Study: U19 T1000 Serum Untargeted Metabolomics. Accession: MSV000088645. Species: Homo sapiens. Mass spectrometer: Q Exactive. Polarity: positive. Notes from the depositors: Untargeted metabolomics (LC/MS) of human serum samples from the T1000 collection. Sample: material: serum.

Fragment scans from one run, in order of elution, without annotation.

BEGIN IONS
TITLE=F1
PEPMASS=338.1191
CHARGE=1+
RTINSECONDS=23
80.9481 6
82.9452 4
90.9767 2
135.0032 24
164.0295 3
164.9207 5
176.0662 100
177.0616 2
177.0697 5
188.0661 3
203.0533 4
234.9817 3
248.0873 10
338.1190 5
END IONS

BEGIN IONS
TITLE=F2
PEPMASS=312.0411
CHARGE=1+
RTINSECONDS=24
80.9481 51
82.9451 6
90.9766 4
133.0323 4
135.0031 16
137.0463 5
138.9074 2
146.9128 2
164.9301 2
176.0662 100
177.0624 2
177.0698 5
196.8657 5
212.0648 10
222.8747 2
230.0844 2
258.0398 2
276.0906 5
294.1002 4
END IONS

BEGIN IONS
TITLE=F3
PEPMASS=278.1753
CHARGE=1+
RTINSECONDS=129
51.0104 2
76.0070 2
80.9046 3
80.9481 20
90.9767 5
96.0706 2
125.8487 2
149.0238 7
155.8295 3
164.0709 13
182.1329 3
263.1517 6
278.1754 100
END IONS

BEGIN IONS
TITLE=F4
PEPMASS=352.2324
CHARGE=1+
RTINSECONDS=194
53.0570 4
80.9481 24
90.9768 28
91.0200 5
91.8914 15
103.0756 7
129.0727 5
158.9643 8
249.1947 29
259.1329 7
292.1999 57
293.2032 11
310.7053 6
337.3664 8
352.2325 100
END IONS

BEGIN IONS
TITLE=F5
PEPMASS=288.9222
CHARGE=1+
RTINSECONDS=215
81.0702 2
90.9768 100
95.0856 2
97.0650 3
111.0807 4
123.0809 2
153.0914 3
201.0554 16
220.9349 29
END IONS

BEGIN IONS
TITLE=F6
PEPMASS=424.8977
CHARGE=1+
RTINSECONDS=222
59.0497 5
74.9267 5
80.9938 5
90.9768 100
91.8910 6
92.9035 6
155.9097 5
194.2343 6
220.9351 63
284.7942 6
288.9228 24
386.3351 6
END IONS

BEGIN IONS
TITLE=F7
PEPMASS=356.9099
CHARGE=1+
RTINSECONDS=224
61.9685 3
64.9780 3
66.0575 3
74.0969 3
90.9768 100
91.8918 5
94.9467 3
141.1383 3
158.9645 4
211.8878 3
220.9350 65
237.8058 3
257.8768 4
270.1249 3
278.9768 3
288.9223 29
296.0165 4
345.1073 4
353.0875 4
END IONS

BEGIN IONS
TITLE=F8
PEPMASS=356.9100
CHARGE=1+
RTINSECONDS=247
57.9104 3
64.9651 3
80.9481 5
90.9768 100
91.8915 4
160.9504 3
175.9037 3
207.7729 3
220.9349 73
276.2510 4
288.9224 31
END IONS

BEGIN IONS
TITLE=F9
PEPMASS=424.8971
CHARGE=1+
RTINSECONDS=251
68.9750 4
71.9248 4
80.9482 4
90.9768 100
91.8806 3
91.8915 5
104.9420 4
162.8712 4
195.9212 5
200.1915 4
220.9348 56
239.2091 4
288.9216 26
END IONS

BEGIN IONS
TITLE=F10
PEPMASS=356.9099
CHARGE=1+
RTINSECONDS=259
67.9654 2
90.9768 100
91.8910 6
121.9234 3
145.9518 3
213.2706 3
220.9348 65
288.9223 21
292.0720 3
END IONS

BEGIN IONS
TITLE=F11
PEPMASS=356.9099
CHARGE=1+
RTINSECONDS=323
61.9912 3
62.0680 2
63.9303 3
65.9200 2
72.9892 2
75.9044 2
90.9768 100
91.8900 6
91.8927 7
116.0532 5
136.1572 3
148.8642 3
220.9349 60
288.9222 22
318.1005 4
END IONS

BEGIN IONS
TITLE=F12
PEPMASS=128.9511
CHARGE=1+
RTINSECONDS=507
60.0449 2
77.9991 16
84.0810 6
86.0066 7
86.9560 2
87.0042 100
88.9528 15
96.0095 6
100.0246 2
100.0759 2
111.9687 3
113.9640 52
END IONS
